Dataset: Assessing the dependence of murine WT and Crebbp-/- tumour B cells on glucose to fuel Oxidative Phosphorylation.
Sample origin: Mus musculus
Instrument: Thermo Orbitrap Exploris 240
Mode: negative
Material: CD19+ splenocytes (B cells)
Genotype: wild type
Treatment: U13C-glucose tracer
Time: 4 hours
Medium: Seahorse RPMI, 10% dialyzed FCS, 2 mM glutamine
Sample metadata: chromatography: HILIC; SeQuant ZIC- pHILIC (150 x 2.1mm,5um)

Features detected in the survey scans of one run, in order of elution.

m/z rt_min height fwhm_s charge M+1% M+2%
620.809 9.37 4.8e4 17 - - -
505.015 9.37 4.4e4 29 - - -
790.738 9.37 3.6e4 14 - - -
828.735 9.39 1.4e5 15 1 20 -
96.977 9.39 5.7e4 10 - - -
726.770 9.39 5.7e4 15 - - -
526.834 9.39 5.2e4 29 - - -
512.863 9.39 4.5e4 22 - - -
738.742 9.39 3.3e4 15 - - -
414.886 9.40 6.6e4 37 - - -
723.910 9.40 6.2e4 27 - - -
629.135 9.40 4.7e4 7 - - -
579.803 9.40 3.7e4 24 - - -
842.737 9.40 3.6e4 20 - - -
197.895 9.42 4.7e5 4 - - -
178.884 9.42 3.4e5 4 - - -
194.900 9.42 2.3e5 4 - - -
730.759 9.42 1.8e5 19 - - -
458.853 9.42 1.1e5 30 - - -
96.969 9.43 5.7e5 5 - - -
628.792 9.43 4.8e4 14 - - -
608.824 9.43 4.6e4 14 - - -
751.735 9.43 3.5e4 7 - - -
632.782 9.45 2.9e5 31 - - -
510.847 9.45 1.7e5 34 - - -
677.780 9.45 5.0e4 26 - - -
653.758 9.45 4.3e4 13 - - -
556.830 9.45 4.0e4 25 - - -
836.720 9.45 3.0e4 8 - - -
304.991 9.47 9.0e4 9 - - -
674.738 9.47 6.1e4 14 - - -
691.758 9.47 4.8e4 11 1 57 -
631.800 9.47 4.7e4 20 - - -
583.793 9.47 4.5e4 19 - - -
316.910 9.47 3.6e4 52 - - -
92.022 9.47 3.6e4 72 - - -
639.783 9.47 3.5e4 12 - - -
207.015 9.48 5.8e5 10 1 6 -
436.828 9.48 8.9e4 45 - - -
744.759 9.48 6.5e4 7 - - -
666.757 9.48 5.7e4 29 - - -
598.786 9.48 5.1e4 22 - - -
688.771 9.48 4.8e4 17 - - -
612.803 9.48 4.7e4 11 - - -
211.010 9.48 3.6e4 181 - - -
133.052 9.48 3.2e4 12 - - -
135.030 9.50 6.2e5 11 1 5 3
135.093 9.50 5.0e5 218 - - -
504.011 9.50 4.3e5 47 - - -
406.034 9.50 2.7e5 62 - - -
532.841 9.50 2.4e5 41 - - -
721.948 9.50 1.0e5 31 - - -
728.796 9.50 1.0e5 23 - - -
681.770 9.50 6.9e4 22 - - -
304.982 9.50 4.0e4 17 - - -
640.767 9.50 3.5e4 5 - - -
534.805 9.51 3.4e5 38 - - -
432.856 9.51 3.3e5 36 - - -
572.790 9.51 1.3e5 31 - - -
426.914 9.51 4.1e4 16 - - -
582.811 9.51 4.0e4 20 - - -
287.008 9.51 3.4e4 6 - - -
197.895 9.53 4.2e5 5 - - -
178.884 9.53 2.5e5 5 - - -
194.900 9.53 1.7e5 5 - - -
412.870 9.53 1.7e5 47 - - -
428.847 9.53 1.3e5 37 - - -
96.972 9.53 1.0e5 19 - - -
129.092 9.53 3.4e4 137 - - -
103.040 9.53 3.1e4 53 - - -
630.819 9.54 1.8e5 33 - - -
330.879 9.54 7.6e4 36 - - -
296.895 9.54 4.6e4 40 - - -
165.021 9.54 3.7e4 5 - - -
729.776 9.56 3.9e4 20 - - -
292.934 9.56 3.3e4 7 - - -
843.870 9.56 3.3e4 36 - - -
576.085 9.57 3.1e5 8 - - -
492.823 9.57 5.3e4 30 - - -
741.749 9.57 3.6e4 16 - - -
568.058 9.59 1.6e5 8 1 33 -
570.064 9.59 9.3e4 8 - - -
575.081 9.59 6.3e4 7 - - -
737.760 9.59 3.4e4 9 - - -
638.779 9.59 3.0e4 6 - - -
409.145 9.60 7.2e4 42 - - -
552.803 9.60 4.8e4 30 - - -
166.066 9.60 3.5e4 302 - - -
819.925 9.62 8.4e4 27 - - -
423.161 9.62 6.9e4 44 - - -
481.050 9.62 6.2e4 7 - - -
646.782 9.62 6.1e4 28 - - -
594.771 9.62 3.7e4 26 - - -
241.039 9.62 3.2e4 10 - - -
532.828 9.64 7.1e4 32 - - -
378.886 9.64 6.0e4 43 - - -
752.741 9.64 4.6e4 30 - - -
568.780 9.64 4.6e4 23 - - -
437.177 9.64 4.6e4 34 - - -
172.993 9.64 3.9e4 137 - - -
841.906 9.64 3.6e4 28 - - -
672.775 9.64 3.6e4 30 - - -
550.779 9.64 3.0e4 25 - - -
198.918 9.65 2.9e5 61 - - -
236.984 9.65 8.9e4 42 - - -
176.944 9.65 3.3e4 21 - - -
654.764 9.67 5.6e4 29 - - -
743.930 9.67 4.5e4 30 - - -
750.777 9.67 3.3e4 19 - - -
152.986 9.67 3.1e4 26 - - -
454.838 9.68 2.2e5 37 - - -
330.870 9.68 1.2e5 53 - - -
518.820 9.68 5.8e4 34 - - -
545.968 9.68 5.0e4 48 - - -
665.927 9.68 3.8e4 18 - - -
145.051 9.68 3.8e4 181 - - -
474.813 9.70 1.4e5 31 - - -
548.805 9.70 6.6e4 36 - - -
554.823 9.70 6.2e4 34 - - -
652.801 9.70 5.7e4 25 - - -
496.795 9.70 3.4e4 20 - - -
623.970 9.71 1.3e5 40 - - -
500.972 9.71 9.0e4 13 - - -
434.864 9.73 2.1e5 44 - - -
574.798 9.73 6.9e4 35 - - -
454.813 9.73 4.9e4 23 - - -
498.845 9.73 3.3e4 33 - - -
318.877 9.73 3.0e4 22 - - -
197.895 9.74 5.8e5 4 - - -
178.884 9.74 3.5e5 4 - - -
354.839 9.74 2.8e5 4 - - -
194.901 9.74 2.6e5 4 - - -
272.883 9.74 2.3e5 4 - - -
116.929 9.74 2.0e5 5 - - -
195.906 9.74 1.5e5 4 - - -
198.893 9.74 1.4e5 4 - - -
216.916 9.74 7.2e4 101 - - -
232.902 9.74 5.9e4 43 - - -
438.853 9.74 4.1e4 42 - - -
87.027 9.74 3.2e4 272 - - -
314.893 9.76 9.0e4 39 - - -
362.051 9.76 7.3e4 11 - - -
309.061 9.76 6.3e4 84 - - -
394.846 9.78 3.7e5 31 1 14 -
402.995 9.78 3.5e5 15 1 14 10
352.890 9.78 2.1e5 37 - - -
450.829 9.78 8.0e4 44 - - -
412.858 9.78 4.9e4 23 - - -
414.858 9.78 3.9e4 29 - - -
395.130 9.78 3.0e4 32 - - -
408.012 9.79 1.5e5 16 - - -
256.910 9.79 9.4e4 31 - - -
745.892 9.79 4.7e4 40 - - -
214.883 9.79 4.1e4 55 - - -
356.999 9.79 3.3e4 7 - - -
236.903 9.81 5.8e5 39 - - -
315.880 9.81 6.8e4 28 - - -
237.902 9.81 4.2e4 35 - - -
83.025 9.81 4.0e4 7 - - -
645.953 9.81 4.0e4 38 - - -
259.022 9.81 3.8e4 6 - - -
352.861 9.81 3.6e4 49 - - -
525.993 9.82 1.3e5 48 - - -
255.913 9.82 1.2e5 34 - - -
294.906 9.82 5.6e4 101 - - -
199.134 9.84 3.2e4 35 - - -
232.893 9.85 9.7e4 88 - - -
316.877 9.85 5.0e4 20 - - -
280.910 9.85 4.9e4 46 - - -
198.992 9.85 4.4e4 51 - - -
466.001 9.85 3.7e4 47 - - -
297.153 9.85 3.5e4 40 - - -
197.895 9.87 3.9e5 6 - - -
272.883 9.87 3.2e5 4 - - -
195.906 9.87 2.4e5 4 - - -
275.872 9.87 1.1e5 5 - - -
184.986 9.87 6.5e4 7 - - -
374.847 9.88 9.6e4 22 - - -
625.949 9.88 5.7e4 27 - - -
476.820 9.88 5.4e4 44 - - -
410.868 9.88 5.1e4 16 - - -
187.996 9.88 4.5e4 8 - - -
136.962 9.90 9.4e4 176 - - -
603.966 9.90 7.8e4 22 - - -
310.053 9.90 3.8e4 104 - - -
356.861 9.92 1.5e5 51 - - -
332.891 9.92 1.1e5 22 - - -
272.924 9.92 6.2e4 26 - - -
456.846 9.92 6.2e4 37 - - -
358.887 9.92 5.5e4 49 - - -
256.917 9.92 5.1e4 28 - - -
547.975 9.92 5.1e4 41 - - -
116.929 9.93 2.7e5 6 - - -
296.869 9.93 9.6e4 26 - - -
392.857 9.93 9.4e4 21 - - -
263.475 9.93 4.8e4 19 - - -
512.009 9.93 3.9e4 23 - - -
472.811 9.93 3.0e4 40 - - -
254.920 9.95 3.4e4 14 - - -
336.888 9.96 2.1e5 71 - - -
